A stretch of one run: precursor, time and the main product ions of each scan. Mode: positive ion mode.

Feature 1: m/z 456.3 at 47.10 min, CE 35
327.2[12.3%]
341.3[6.8%]
351.2[14.2%]
371.1[21.4%]
383.1[100.0%]
439.2[47.4%]

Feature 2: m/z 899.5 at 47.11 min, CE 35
693.4[40.8%]
771.4[45.9%]
809.3[54.0%]
825.5[32.8%]
830.4[58.6%]
831.3[100.0%]
839.4[60.4%]
841.5[66.8%]
843.5[65.3%]
881.3[69.4%]

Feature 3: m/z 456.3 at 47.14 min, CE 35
327.1[13.5%]
341.3[8.3%]
351.2[14.7%]
371.1[21.4%]
383.1[100.0%]
439.2[47.3%]

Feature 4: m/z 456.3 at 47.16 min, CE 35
327.1[13.6%]
341.3[6.8%]
351.2[15.0%]
371.0[20.2%]
383.1[100.0%]
439.1[50.4%]

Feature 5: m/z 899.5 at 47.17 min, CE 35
651.4[63.6%]
771.4[33.0%]
809.5[35.7%]
825.3[41.2%]
830.3[38.8%]
831.4[100.0%]
839.4[55.4%]
841.4[28.8%]
843.4[51.1%]
881.3[54.2%]

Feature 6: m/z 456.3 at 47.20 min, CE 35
327.2[13.6%]
341.2[6.5%]
351.2[12.1%]
371.1[21.5%]
383.1[100.0%]
397.2[5.5%]
439.1[72.7%]

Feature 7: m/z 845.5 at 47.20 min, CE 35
453.3[7.7%]
465.3[6.3%]
535.3[100.0%]
551.3[73.8%]
733.5[4.5%]
747.4[14.2%]
775.4[8.9%]

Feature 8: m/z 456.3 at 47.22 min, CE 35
327.1[13.1%]
351.2[9.3%]
371.1[21.6%]
383.1[100.0%]
397.3[6.8%]
439.1[89.2%]

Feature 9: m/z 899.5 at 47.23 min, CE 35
461.2[39.5%]
651.3[64.0%]
809.3[85.4%]
825.4[45.4%]
830.3[62.8%]
831.4[85.7%]
839.4[51.2%]
841.5[52.1%]
843.4[100.0%]
881.3[52.0%]

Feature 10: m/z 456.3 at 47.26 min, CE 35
327.2[14.0%]
351.2[6.9%]
371.1[20.3%]
383.1[100.0%]
397.2[6.9%]
439.1[97.9%]

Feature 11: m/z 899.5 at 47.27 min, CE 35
651.3[58.4%]
809.3[75.4%]
830.3[47.8%]
831.4[58.7%]
839.4[35.5%]
841.5[55.0%]
842.4[32.9%]
843.5[100.0%]
857.5[34.0%]
881.4[58.8%]

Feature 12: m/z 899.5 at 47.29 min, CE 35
651.3[90.8%]
771.4[41.9%]
809.4[89.8%]
830.2[55.3%]
831.4[49.8%]
839.4[50.7%]
841.4[42.0%]
843.3[100.0%]
857.4[44.1%]
881.5[93.4%]

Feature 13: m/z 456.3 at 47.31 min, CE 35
327.1[12.7%]
351.2[6.0%]
371.1[19.5%]
383.1[93.7%]
397.3[6.5%]
439.1[100.0%]

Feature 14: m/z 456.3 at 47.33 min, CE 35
327.1[13.4%]
351.1[6.0%]
371.1[22.3%]
383.1[94.8%]
397.3[7.2%]
439.1[100.0%]

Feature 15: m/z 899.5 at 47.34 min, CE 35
489.3[78.4%]
651.4[100.0%]
759.3[58.4%]
809.3[51.8%]
830.3[71.6%]
831.5[82.7%]
839.4[66.4%]
841.4[65.4%]
843.5[97.2%]
881.5[57.1%]

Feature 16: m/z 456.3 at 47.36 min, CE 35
327.2[13.4%]
351.2[7.0%]
371.0[21.1%]
383.1[97.8%]
397.3[6.3%]
439.1[100.0%]

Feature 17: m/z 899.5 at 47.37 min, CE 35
489.3[82.2%]
651.4[75.6%]
771.3[61.0%]
809.4[39.6%]
830.3[93.7%]
831.4[100.0%]
839.5[72.7%]
841.4[68.3%]
843.4[79.5%]
881.4[83.2%]

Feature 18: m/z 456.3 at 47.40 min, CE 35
327.2[14.3%]
341.3[4.2%]
351.2[6.8%]
371.1[21.7%]
383.1[100.0%]
397.2[6.3%]
439.1[98.1%]

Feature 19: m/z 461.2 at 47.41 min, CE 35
213.2[10.2%]
256.1[21.2%]
387.3[9.4%]
392.3[22.2%]
393.2[21.0%]
403.0[15.3%]
405.3[100.0%]
433.1[14.7%]
443.5[26.3%]
446.1[88.5%]

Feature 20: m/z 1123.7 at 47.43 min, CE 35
994.6[7.5%]
1037.6[4.3%]
1065.6[100.0%]
1105.6[23.8%]

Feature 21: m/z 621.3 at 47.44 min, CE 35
533.3[4.6%]
561.3[100.0%]
562.3[8.3%]
589.3[9.3%]
593.3[29.3%]

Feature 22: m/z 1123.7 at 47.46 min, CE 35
994.6[7.8%]
1065.6[100.0%]
1105.7[23.9%]

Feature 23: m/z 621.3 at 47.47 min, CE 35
533.3[5.0%]
561.3[100.0%]
562.3[7.9%]
589.3[10.4%]
593.3[28.4%]

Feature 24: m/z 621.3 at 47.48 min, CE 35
533.3[4.5%]
561.3[100.0%]
562.3[9.3%]
589.3[10.4%]
593.3[26.7%]

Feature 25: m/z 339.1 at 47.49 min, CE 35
283.1[100.0%]

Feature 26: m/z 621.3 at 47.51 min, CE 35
533.3[4.6%]
561.3[100.0%]
562.3[7.3%]
589.3[9.4%]
593.3[27.3%]

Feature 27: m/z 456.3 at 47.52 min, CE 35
315.1[11.4%]
327.2[30.0%]
341.3[5.2%]
351.2[16.5%]
371.0[27.9%]
383.1[100.0%]
439.2[57.0%]

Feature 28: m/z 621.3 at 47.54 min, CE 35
533.3[4.6%]
561.3[100.0%]
562.3[7.4%]
589.3[10.0%]
593.3[29.0%]

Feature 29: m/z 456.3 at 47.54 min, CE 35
315.2[10.5%]
327.2[30.3%]
341.2[5.0%]
351.2[16.0%]
371.1[28.2%]
383.1[100.0%]
439.2[53.0%]

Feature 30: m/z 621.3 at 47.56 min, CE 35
533.3[4.7%]
561.3[100.0%]
562.2[7.5%]
589.3[10.2%]
593.3[27.6%]

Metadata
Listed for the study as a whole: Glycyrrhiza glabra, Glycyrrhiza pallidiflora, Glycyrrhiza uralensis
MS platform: LTQ-FT (Thermo Fisher Scientific)
Sample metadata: isolate: KDRI2022_SE34_GG0001; tissue: leaf; organism: Glycyrrhiza glabra
Data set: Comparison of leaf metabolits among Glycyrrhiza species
